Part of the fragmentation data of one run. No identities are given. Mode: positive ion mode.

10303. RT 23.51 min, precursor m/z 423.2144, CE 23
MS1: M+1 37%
# MZ | int
53.0072 | 7.1
54.9304 | 5.8
61.9809 | 7.1
227.8707 | 7.1
228.9669 | 10.9
361.4315 | 6.8
418.9705 | 7.0
423.2136 | 100.0

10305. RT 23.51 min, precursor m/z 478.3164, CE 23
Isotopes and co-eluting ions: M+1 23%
# MZ | int
62.7837 | 94.0
63.5252 | 95.9
87.8397 | 90.3
89.2798 | 83.4
95.2728 | 100.0
106.4729 | 82.3
106.5005 | 93.9
134.3138 | 90.3
214.1532 | 86.4
249.3033 | 88.2

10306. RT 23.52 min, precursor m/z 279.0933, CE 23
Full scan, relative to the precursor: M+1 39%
# MZ | int
88.9314 | 6.1
90.9859 | 6.0
163.0795 | 6.4
200.9890 | 6.6
279.0932 | 100.0

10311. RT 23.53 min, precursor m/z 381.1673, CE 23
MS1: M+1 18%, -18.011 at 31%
# MZ | int
55.9132 | 5.2
61.9926 | 4.8
94.1275 | 5.2
228.9608 | 7.2
381.1674 | 100.0

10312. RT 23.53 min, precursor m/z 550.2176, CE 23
# MZ | int
104.9668 | 45.7
128.0808 | 59.5
202.0894 | 100.0
241.3037 | 54.2
326.0242 | 49.2

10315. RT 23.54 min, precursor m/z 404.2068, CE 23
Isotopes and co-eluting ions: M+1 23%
# MZ | int
142.9468 | 64.1
186.9951 | 72.7
219.0383 | 68.3
228.9671 | 100.0
281.0465 | 73.1

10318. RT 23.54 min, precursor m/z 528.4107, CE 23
# MZ | int
103.9782 | 89.8
131.0288 | 78.8
159.9435 | 100.0
261.9984 | 93.1
286.0275 | 87.1
389.4396 | 87.1
400.0818 | 88.4
507.0042 | 82.3

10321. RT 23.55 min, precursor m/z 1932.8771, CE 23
# MZ | int
161.2315 | 22.6
202.0892 | 38.1
228.9620 | 100.0
247.7514 | 18.6
281.4849 | 19.1
289.9352 | 18.6
380.0417 | 21.7
468.5094 | 20.3
538.1711 | 23.4
964.2233 | 18.8

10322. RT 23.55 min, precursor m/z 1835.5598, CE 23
# MZ | int
150.0953 | 68.3
218.7563 | 59.7
221.9506 | 69.6
228.9655 | 100.0
265.2325 | 66.1
285.0574 | 67.6
288.8470 | 76.6
321.4062 | 71.3
588.6988 | 80.1
1814.7583 | 82.5

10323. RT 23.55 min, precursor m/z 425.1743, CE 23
# MZ | int
113.0031 | 43.3
127.9576 | 40.2
182.1706 | 47.3
202.0895 | 90.8
270.2168 | 39.7
325.8419 | 45.7
425.1765 | 100.0

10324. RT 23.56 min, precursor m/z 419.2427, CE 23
# MZ | int
160.0491 | 94.8
177.1838 | 91.9
207.7957 | 91.2
208.8334 | 98.7
233.8903 | 89.1
340.0544 | 88.5
343.2955 | 90.4
350.8936 | 100.0
367.8561 | 88.6
392.6667 | 96.7

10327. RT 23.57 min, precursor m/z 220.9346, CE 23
# MZ | int
90.9476 | 16.0
90.9767 | 100.0
110.0177 | 18.5
202.0659 | 33.1

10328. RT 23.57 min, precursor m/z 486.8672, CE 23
# MZ | int
58.0441 | 63.9
65.0187 | 54.5
74.9049 | 59.5
104.0419 | 59.0
108.1378 | 58.1
110.1384 | 61.2
155.8739 | 81.3
202.0893 | 100.0
227.1981 | 66.7
232.9158 | 66.4

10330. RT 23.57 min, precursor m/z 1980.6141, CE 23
# MZ | int
157.7861 | 57.0
202.0892 | 100.0
254.3800 | 55.8
380.8138 | 68.8
447.1281 | 55.2
624.4523 | 62.0
658.0046 | 52.2
702.9448 | 54.1
1132.1266 | 62.8

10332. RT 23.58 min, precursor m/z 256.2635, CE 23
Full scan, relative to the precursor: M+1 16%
# MZ | int
139.0652 | 0.6
256.2634 | 100.0

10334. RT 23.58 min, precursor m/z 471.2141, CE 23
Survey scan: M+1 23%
# MZ | int
93.9005 | 17.6
95.9131 | 22.1
141.1515 | 19.4
326.2724 | 17.5
363.9741 | 18.9
376.4483 | 21.8
471.2133 | 100.0

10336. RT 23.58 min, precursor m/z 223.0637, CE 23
# MZ | int
116.0636 | 30.0
128.9003 | 25.8
145.9639 | 29.1
223.0634 | 100.0

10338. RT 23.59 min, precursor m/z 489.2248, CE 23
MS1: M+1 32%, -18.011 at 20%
# MZ | int
76.0469 | 4.5
124.8575 | 5.1
217.0557 | 5.5
228.9643 | 7.3
245.0463 | 4.6
252.1390 | 4.9
489.2248 | 100.0

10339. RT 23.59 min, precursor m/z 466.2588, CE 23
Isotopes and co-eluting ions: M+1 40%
# MZ | int
57.9162 | 40.7
103.0878 | 37.6
104.8906 | 39.7
107.0258 | 37.0
170.1418 | 41.5
228.9677 | 100.0

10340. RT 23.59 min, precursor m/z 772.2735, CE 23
# MZ | int
80.9479 | 100.0
107.9671 | 57.8
143.1827 | 53.6
202.9149 | 49.7
260.8963 | 47.3
340.8602 | 77.5
374.9552 | 68.8
460.3523 | 49.9
634.9100 | 51.4
644.9447 | 59.5

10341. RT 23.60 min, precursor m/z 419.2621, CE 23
# MZ | int
90.1122 | 19.8
125.9201 | 14.4
163.0655 | 19.8
177.0408 | 17.7
188.9912 | 17.5
202.0892 | 33.0
228.9658 | 100.0
252.1608 | 15.8
359.2697 | 20.7

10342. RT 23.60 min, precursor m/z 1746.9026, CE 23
# MZ | int
207.5769 | 80.2
232.1939 | 80.0
298.6877 | 91.7
478.4988 | 76.5
561.6391 | 89.7
680.0025 | 83.4
779.7844 | 83.7
783.9149 | 95.5
1192.8085 | 94.0
1404.1532 | 100.0

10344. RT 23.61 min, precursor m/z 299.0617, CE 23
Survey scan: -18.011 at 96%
# MZ | int
55.0832 | 49.8
183.8967 | 55.0
202.0893 | 100.0
225.1274 | 58.2
228.9612 | 56.2
299.0623 | 68.1

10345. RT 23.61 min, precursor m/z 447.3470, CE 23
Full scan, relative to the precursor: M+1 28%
# MZ | int
111.1462 | 31.1
126.9855 | 32.3
228.9577 | 64.3
228.9730 | 100.0
429.1464 | 51.6

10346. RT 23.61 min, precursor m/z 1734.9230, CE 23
# MZ | int
164.2656 | 61.0
202.0891 | 100.0
228.9624 | 76.6
236.8618 | 70.1
251.7175 | 62.5
655.8828 | 64.6
729.9273 | 65.2
775.6542 | 61.4
778.8066 | 80.5
1104.2556 | 62.8

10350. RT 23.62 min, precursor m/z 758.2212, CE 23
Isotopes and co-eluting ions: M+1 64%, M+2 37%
# MZ | int
221.0848 | 21.1
239.0945 | 26.0
281.0514 | 32.7
299.0617 | 100.0
341.0188 | 15.1
355.0698 | 51.5
359.0283 | 33.6
415.0367 | 45.0
429.0884 | 60.9
503.1071 | 61.7

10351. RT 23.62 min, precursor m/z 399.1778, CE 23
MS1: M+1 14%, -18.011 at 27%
# MZ | int
57.6857 | 1.9
79.7116 | 1.8
127.5733 | 2.0
150.4576 | 1.7
219.9089 | 2.0
326.5865 | 1.8
384.6678 | 1.8
399.1775 | 100.0

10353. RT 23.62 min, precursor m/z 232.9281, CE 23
# MZ | int
58.9697 | 93.5
69.0910 | 85.1
82.9010 | 79.8
92.0627 | 93.7
114.0503 | 99.6
162.1760 | 97.8
200.1621 | 100.0

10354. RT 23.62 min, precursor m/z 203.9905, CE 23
# MZ | int
62.0642 | 21.0
70.0849 | 19.2
202.0894 | 43.7
203.9905 | 100.0

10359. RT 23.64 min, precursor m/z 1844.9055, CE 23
# MZ | int
185.5875 | 47.7
200.2049 | 57.5
202.0892 | 100.0
204.4556 | 44.8
420.7605 | 55.7
481.1698 | 50.0
599.0104 | 50.0
603.0725 | 57.4

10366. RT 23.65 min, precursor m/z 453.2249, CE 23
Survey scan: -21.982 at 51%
# MZ | int
102.8694 | 37.3
202.0894 | 63.3
262.7321 | 31.6
262.7605 | 30.5
367.4368 | 29.5
453.2255 | 100.0

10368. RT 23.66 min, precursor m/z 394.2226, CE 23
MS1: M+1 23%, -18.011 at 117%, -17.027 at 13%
# MZ | int
59.0248 | 61.7
86.9332 | 61.7
113.8909 | 61.0
119.8841 | 59.2
196.8609 | 62.4
228.9618 | 100.0
234.9674 | 76.2
321.2298 | 68.0

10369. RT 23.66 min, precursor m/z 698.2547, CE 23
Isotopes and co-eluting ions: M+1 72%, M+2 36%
# MZ | int
101.9789 | 72.8
228.9673 | 100.0
305.1092 | 68.5
373.0506 | 84.0
380.3254 | 82.1
465.7299 | 68.3
467.2401 | 76.5
552.4717 | 71.7
575.8878 | 70.8
606.4457 | 78.0

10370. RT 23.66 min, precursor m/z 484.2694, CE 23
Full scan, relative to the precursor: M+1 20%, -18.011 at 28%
# MZ | int
75.9502 | 69.2
130.9063 | 87.6
187.0268 | 74.8
218.1096 | 74.5
223.8656 | 78.4
228.9689 | 100.0
432.2684 | 83.9

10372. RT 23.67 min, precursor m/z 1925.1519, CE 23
# MZ | int
330.7801 | 66.8
504.0768 | 73.6
716.9307 | 100.0
1191.3616 | 89.8
1269.2817 | 76.9

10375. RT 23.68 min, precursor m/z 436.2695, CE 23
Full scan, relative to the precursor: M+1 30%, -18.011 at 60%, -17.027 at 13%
# MZ | int
115.8841 | 50.6
180.7949 | 49.1
228.9682 | 100.0
240.1973 | 53.8
305.1567 | 45.4
355.3789 | 51.9

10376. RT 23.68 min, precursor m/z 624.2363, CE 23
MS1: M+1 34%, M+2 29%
# MZ | int
92.8893 | 47.6
173.0429 | 48.6
198.0116 | 42.8
202.0894 | 100.0
228.9625 | 52.6
602.7158 | 47.8

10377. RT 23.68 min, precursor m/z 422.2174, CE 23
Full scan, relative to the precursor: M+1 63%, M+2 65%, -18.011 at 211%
# MZ | int
53.8934 | 46.8
70.9535 | 42.9
74.9454 | 52.6
147.9589 | 46.2
154.8376 | 47.1
228.9615 | 100.0
228.9742 | 69.3

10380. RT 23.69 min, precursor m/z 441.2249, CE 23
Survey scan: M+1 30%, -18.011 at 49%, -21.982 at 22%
# MZ | int
112.9221 | 3.7
182.0282 | 3.3
225.1031 | 3.5
228.9621 | 3.6
268.9857 | 3.2
288.2503 | 3.1
441.2244 | 100.0

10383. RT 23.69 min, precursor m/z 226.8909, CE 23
# MZ | int
109.9457 | 82.1
147.0581 | 100.0

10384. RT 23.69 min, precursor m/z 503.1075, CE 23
# MZ | int
82.0253 | 29.9
149.0449 | 45.7
186.8825 | 31.6
186.8932 | 29.2
234.2469 | 32.1
281.0508 | 37.5
299.0621 | 100.0
359.0295 | 31.6
393.7802 | 30.2
415.0370 | 58.0

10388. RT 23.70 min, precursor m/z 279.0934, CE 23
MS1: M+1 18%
# MZ | int
65.0431 | 6.8
123.9308 | 7.0
141.1166 | 5.5
177.8894 | 5.1
187.8453 | 6.0
196.8587 | 5.7
279.0930 | 100.0

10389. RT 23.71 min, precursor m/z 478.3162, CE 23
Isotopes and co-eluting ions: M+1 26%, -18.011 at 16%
# MZ | int
61.9972 | 17.3
208.9864 | 16.3
211.9873 | 15.1
220.0486 | 16.5
228.9664 | 100.0
327.7249 | 19.7
439.1555 | 16.1

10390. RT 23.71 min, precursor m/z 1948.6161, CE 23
# MZ | int
170.1826 | 58.5
202.0893 | 100.0
312.4796 | 66.7
409.0852 | 84.9
421.6204 | 64.3
776.7681 | 61.8
1041.5533 | 66.4
1232.9924 | 59.9
1435.5022 | 62.0
1858.0889 | 66.1

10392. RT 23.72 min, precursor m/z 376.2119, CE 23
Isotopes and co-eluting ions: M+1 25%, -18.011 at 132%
# MZ | int
61.0343 | 69.2
142.1364 | 84.7
152.1236 | 82.9
193.0885 | 72.6
228.9655 | 100.0
278.3083 | 81.0
314.0989 | 68.7
362.8614 | 83.2
369.2216 | 76.9

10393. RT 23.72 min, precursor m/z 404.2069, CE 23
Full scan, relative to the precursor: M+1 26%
# MZ | int
72.0276 | 46.7
74.0796 | 51.6
76.8877 | 46.5
157.2015 | 54.5
160.0464 | 64.1
202.0894 | 100.0
243.0697 | 60.8
314.2419 | 47.9

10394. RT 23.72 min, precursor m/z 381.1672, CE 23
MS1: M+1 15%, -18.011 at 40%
# MZ | int
66.9908 | 5.6
77.0753 | 5.8
94.0026 | 4.8
99.8945 | 5.0
105.1166 | 5.7
143.1296 | 5.2
202.0895 | 10.7
239.2240 | 6.1
297.0093 | 5.8
381.1670 | 100.0

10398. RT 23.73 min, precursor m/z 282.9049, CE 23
# MZ | int
55.9791 | 21.1
69.9396 | 21.5
147.9726 | 23.6
163.2114 | 26.6
202.0780 | 100.0

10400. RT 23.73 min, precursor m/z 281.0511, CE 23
# MZ | int
78.0207 | 16.8
118.9771 | 19.3
164.9092 | 17.2
199.0002 | 18.0
202.0777 | 100.0
203.0828 | 31.8
255.2186 | 20.0
281.0516 | 53.3

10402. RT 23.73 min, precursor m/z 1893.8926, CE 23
# MZ | int
157.5187 | 14.8
185.0782 | 14.7
199.4467 | 16.5
202.0780 | 100.0
203.4844 | 18.3
206.2489 | 15.5
207.1091 | 14.7
239.7601 | 17.4
310.3223 | 16.1
756.3887 | 16.2

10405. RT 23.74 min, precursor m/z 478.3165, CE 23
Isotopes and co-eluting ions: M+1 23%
# MZ | int
56.0743 | 17.0
94.9003 | 15.1
202.0778 | 100.0
259.8047 | 19.7
455.8434 | 18.0

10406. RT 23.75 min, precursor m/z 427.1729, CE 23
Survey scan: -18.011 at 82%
# MZ | int
202.0775 | 82.9
203.0820 | 17.0
271.1952 | 16.1
298.9962 | 17.9
316.3729 | 16.2
427.1728 | 100.0

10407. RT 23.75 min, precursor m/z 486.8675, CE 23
# MZ | int
62.0267 | 22.4
67.0632 | 25.7
128.9855 | 28.1
175.9092 | 27.6
185.0544 | 25.5
202.0782 | 100.0
203.0818 | 32.1
262.8274 | 25.8
401.3555 | 26.1

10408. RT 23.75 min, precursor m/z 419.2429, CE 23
# MZ | int
80.0712 | 14.5
96.0429 | 12.2
152.0990 | 13.5
202.0780 | 100.0
341.0086 | 12.2
405.6989 | 14.0

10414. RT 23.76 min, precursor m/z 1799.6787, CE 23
# MZ | int
202.0783 | 100.0
237.9284 | 25.0
367.8087 | 24.1
908.6528 | 26.7
947.0403 | 27.8
1132.8909 | 28.1
1205.2942 | 27.0
1232.6703 | 28.8
1252.9368 | 27.5

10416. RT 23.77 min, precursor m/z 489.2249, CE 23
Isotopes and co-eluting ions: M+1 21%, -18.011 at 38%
# MZ | int
56.9580 | 5.3
61.0662 | 5.1
103.9746 | 5.1
149.8569 | 4.6
208.2645 | 5.6
228.9662 | 30.8
239.0779 | 5.3
316.0508 | 6.1
450.4101 | 5.1
489.2255 | 100.0

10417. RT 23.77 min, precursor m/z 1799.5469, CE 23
# MZ | int
159.8176 | 89.3
178.5401 | 100.0
253.7413 | 82.6
286.8475 | 86.8
313.4911 | 85.7
425.9393 | 92.5

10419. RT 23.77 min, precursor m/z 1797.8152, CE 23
# MZ | int
292.9652 | 82.6
400.3680 | 80.5
497.6575 | 78.3
624.3889 | 100.0
853.3205 | 89.7
1074.7322 | 88.6
1632.5526 | 84.3

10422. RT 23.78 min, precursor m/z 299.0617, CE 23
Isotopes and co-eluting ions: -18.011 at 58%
# MZ | int
77.0116 | 48.8
82.0565 | 44.9
142.1479 | 49.7
150.9913 | 45.5
164.0708 | 43.9
202.0894 | 100.0
228.9653 | 76.4
287.8773 | 45.6

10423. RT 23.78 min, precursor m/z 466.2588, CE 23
# MZ | int
92.8732 | 42.4
202.0893 | 85.4
212.8943 | 39.0
228.9683 | 100.0
283.7679 | 43.7
457.9056 | 38.8

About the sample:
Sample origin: Homo sapiens
MS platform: Thermo Orbitrap Exploris 240
Preparation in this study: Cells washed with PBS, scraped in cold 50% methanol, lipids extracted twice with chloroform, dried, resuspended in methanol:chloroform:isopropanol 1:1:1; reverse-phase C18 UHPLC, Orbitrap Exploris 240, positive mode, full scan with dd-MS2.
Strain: HFF-hTERT fibroblasts
Time: 72 hours post infection
Treatment: HCMV infection (TB40/E-GFP)
Material: cultured fibroblast cells
Sample: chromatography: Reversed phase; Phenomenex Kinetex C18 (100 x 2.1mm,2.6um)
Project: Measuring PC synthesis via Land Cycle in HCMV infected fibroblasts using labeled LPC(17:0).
